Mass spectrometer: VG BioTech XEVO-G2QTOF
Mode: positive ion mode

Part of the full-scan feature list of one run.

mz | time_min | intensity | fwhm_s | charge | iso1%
475.378 | 10.94 | 4.0e4 | 4 | 1 | 33
538.447 | 10.94 | 6.3e3 | 4 | 1 | 33
493.389 | 10.95 | 7.0e3 | 3 | 1 | 36
531.345 | 10.95 | 1.5e4 | 3 | 1 | 34
457.367 | 10.95 | 1.3e4 | 5 | - | -
505.292 | 10.95 | 4.6e3 | 3 | - | -
413.305 | 10.96 | 2.4e3 | 4 | - | -
431.315 | 10.96 | 8.9e3 | 4 | - | -
283.263 | 10.96 | 4.3e3 | 10 | - | -
432.319 | 10.96 | 2.6e3 | 4 | - | -
449.326 | 10.98 | 2.2e3 | 5 | - | -
439.357 | 10.99 | 4.7e3 | 3 | 1 | 36
513.334 | 10.99 | 2.4e4 | 3 | 1 | 32
492.405 | 10.99 | 1.6e4 | 3 | 1 | 39
487.282 | 10.99 | 9.4e3 | 3 | 1 | 29
520.436 | 10.99 | 7.3e3 | 3 | 1 | 34
545.432 | 10.99 | 3.5e3 | 2 | 1 | 36
536.431 | 10.99 | 3.5e3 | 3 | - | -
653.264 | 10.99 | 3.3e3 | 2 | 1 | 35
466.353 | 11.00 | 4.1e3 | 3 | - | -
639.268 | 11.00 | 2.5e3 | 1 | - | -
637.266 | 11.01 | 4.1e4 | 3 | 1 | 40
793.245 | 11.02 | 2.3e3 | 3 | 1 | 42
636.259 | 11.03 | 4.9e3 | 3 | - | -
338.342 | 11.04 | 4.7e3 | 4 | 1 | 29
653.297 | 11.04 | 2.3e3 | 2 | - | -
85.076 | 11.05 | 2.1e3 | 13 | - | -
608.264 | 11.05 | 3.9e3 | 2 | - | -
609.271 | 11.06 | 2.2e4 | 2 | 1 | 37
188.957 | 11.06 | 3.8e3 | 16 | - | -
149.930 | 11.07 | 3.2e3 | 14 | 1 | 3
625.267 | 11.07 | 5.6e3 | 2 | 1 | 39
147.931 | 11.07 | 3.3e3 | 14 | - | -
190.957 | 11.07 | 3.7e3 | 14 | 1 | 4
256.263 | 11.07 | 4.0e3 | 2 | - | -
667.277 | 11.08 | 2.3e3 | 2 | 1 | 48
653.265 | 11.10 | 2.5e3 | 1 | - | -
621.272 | 11.10 | 2.4e5 | 3 | 1 | 40
669.259 | 11.10 | 2.3e3 | 1 | 1 | 49
1241.536 | 11.10 | 3.8e4 | 2 | 1 | 86
620.264 | 11.11 | 8.0e3 | 3 | - | -
282.280 | 11.12 | 2.7e3 | 2 | - | -
609.272 | 11.13 | 2.7e4 | 3 | - | -
610.276 | 11.13 | 1.1e4 | 3 | 1 | 25
101.071 | 11.15 | 2.6e3 | 12 | - | -
1214.535 | 11.16 | 2.3e3 | 0 | - | -
1213.543 | 11.16 | 2.9e3 | 1 | 1 | 80
591.262 | 11.18 | 8.4e3 | 3 | - | -
593.278 | 11.18 | 4.3e5 | 3 | 1 | 37
1185.546 | 11.18 | 2.2e4 | 3 | 1 | 80
637.268 | 11.18 | 1.1e4 | 3 | 1 | 44
625.270 | 11.18 | 4.6e3 | 3 | 1 | 40
641.263 | 11.18 | 4.2e3 | 3 | 1 | 44
596.287 | 11.19 | 6.2e3 | 3 | - | -
624.289 | 11.19 | 4.6e3 | 3 | - | -
608.264 | 11.19 | 2.5e3 | 3 | - | -
592.269 | 11.19 | 2.3e4 | 3 | - | -
594.353 | 11.19 | 2.2e3 | 2 | - | -
623.287 | 11.20 | 9.8e3 | 5 | - | -
631.234 | 11.22 | 2.2e3 | 5 | - | -
639.281 | 11.24 | 2.3e3 | 2 | 1 | 35
147.931 | 11.25 | 3.2e3 | 11 | - | -
338.342 | 11.29 | 3.2e3 | 4 | 1 | 30
531.346 | 11.30 | 7.1e3 | 4 | - | -
190.958 | 11.30 | 3.4e3 | 11 | 1 | 3
475.380 | 11.31 | 4.7e3 | 3 | 1 | 32
431.316 | 11.31 | 3.3e3 | 3 | - | -
639.284 | 11.31 | 3.9e3 | 3 | 1 | 31
532.347 | 11.31 | 2.4e3 | 4 | - | -
505.294 | 11.32 | 4.9e3 | 4 | - | -
623.288 | 11.33 | 3.0e4 | 2 | 1 | 41
661.245 | 11.33 | 3.2e3 | 2 | - | -
224.165 | 11.33 | 6.5e3 | 12 | - | -
622.280 | 11.33 | 3.0e3 | 3 | - | -
142.122 | 11.33 | 2.8e3 | 10 | 1 | 12
497.340 | 11.34 | 2.4e3 | 2 | 1 | 29
188.958 | 11.35 | 3.6e3 | 11 | - | -
149.931 | 11.35 | 2.9e3 | 11 | - | -
525.227 | 11.36 | 3.5e3 | 3 | 1 | 32
646.252 | 11.38 | 3.1e3 | 6 | - | -
623.282 | 11.39 | 2.1e3 | 1 | - | -
606.285 | 11.40 | 1.2e4 | 4 | - | -
655.278 | 11.40 | 6.6e3 | 4 | 1 | 41
623.286 | 11.40 | 3.2e3 | 4 | 1 | 32
607.293 | 11.40 | 4.0e5 | 4 | 1 | 39
1213.577 | 11.40 | 3.5e4 | 3 | 1 | 82
622.280 | 11.40 | 3.3e3 | 4 | - | -
651.283 | 11.41 | 4.0e3 | 4 | 1 | 35
639.282 | 11.41 | 4.5e3 | 4 | - | -
1251.534 | 11.41 | 3.8e3 | 4 | 1 | 85
645.249 | 11.45 | 7.3e3 | 6 | - | -
637.302 | 11.45 | 2.9e3 | 3 | 1 | 42
101.071 | 11.47 | 2.1e3 | 81 | - | -
391.284 | 11.49 | 4.9e3 | 3 | - | -
429.240 | 11.51 | 3.7e3 | 4 | - | -
149.022 | 11.51 | 2.2e3 | 3 | 1 | 7
853.565 | 11.52 | 2.7e3 | 7 | 1 | 38
897.590 | 11.52 | 2.6e3 | 7 | - | -
721.486 | 11.56 | 3.1e3 | 5 | - | -
677.460 | 11.56 | 3.1e3 | 5 | - | -
809.539 | 11.56 | 2.6e3 | 7 | - | -
765.513 | 11.57 | 2.6e3 | 7 | - | -
633.434 | 11.57 | 2.9e3 | 2 | - | -
149.930 | 11.59 | 3.0e3 | 81 | - | -
589.408 | 11.60 | 2.2e3 | 5 | 1 | 33
633.435 | 11.60 | 2.6e3 | 3 | - | -
525.226 | 11.71 | 3.5e3 | 6 | - | -
339.346 | 11.89 | 3.3e3 | 3 | 1 | 14
338.342 | 11.89 | 1.4e4 | 3 | - | -
147.931 | 11.97 | 3.1e3 | 81 | - | -
190.957 | 11.98 | 3.3e3 | 81 | - | -
188.957 | 12.14 | 3.4e3 | 81 | - | -
144.982 | 12.57 | 2.3e3 | 5 | - | -
102.127 | 12.60 | 2.5e3 | 6 | - | -
142.122 | 12.77 | 3.7e3 | 5 | - | -
184.985 | 12.77 | 4.4e4 | 1 | 1 | 6
140.995 | 12.77 | 1.1e4 | 1 | - | -
139.988 | 12.77 | 1.0e4 | 1 | - | -
141.983 | 12.77 | 4.3e3 | 1 | - | -
151.035 | 12.77 | 3.6e3 | 1 | - | -
441.116 | 12.77 | 2.6e3 | 1 | - | -
188.979 | 12.77 | 2.5e3 | 1 | - | -
381.079 | 12.78 | 1.5e4 | 1 | 1 | 12
433.147 | 12.78 | 7.2e3 | 1 | 1 | 20
106.086 | 12.78 | 6.6e3 | 1 | - | -
143.958 | 12.78 | 5.2e3 | 1 | - | -
90.506 | 12.78 | 4.7e3 | 1 | - | -
365.105 | 12.78 | 4.2e3 | 1 | - | -
142.990 | 12.78 | 4.1e3 | 1 | - | -
223.988 | 12.78 | 4.6e3 | 2 | 1 | 19
182.962 | 12.78 | 2.7e3 | 2 | - | -
139.987 | 12.80 | 1.1e4 | 2 | - | -
140.995 | 12.80 | 7.5e3 | 2 | - | -
111.020 | 12.80 | 4.5e4 | 3 | - | -
184.985 | 12.80 | 2.9e4 | 2 | - | -
186.981 | 12.80 | 1.1e4 | 2 | 1 | 11
90.506 | 12.80 | 7.7e3 | 2 | - | -
141.983 | 12.80 | 4.0e3 | 2 | - | -
143.958 | 12.80 | 4.0e3 | 2 | 1 | 7
142.990 | 12.80 | 3.0e3 | 2 | 1 | 8
112.017 | 12.80 | 2.0e4 | 2 | - | -
113.016 | 12.80 | 3.3e3 | 2 | - | -
91.504 | 12.80 | 3.3e3 | 2 | - | -
112.518 | 12.80 | 3.2e3 | 2 | - | -
111.521 | 12.80 | 5.8e3 | 2 | - | -
154.990 | 12.98 | 2.2e3 | 10 | - | -
110.019 | 13.00 | 4.4e3 | 11 | - | -
182.985 | 13.05 | 3.3e3 | 19 | - | -
158.961 | 13.19 | 5.7e3 | 32 | - | -
130.966 | 13.27 | 3.2e3 | 28 | 1 | 9
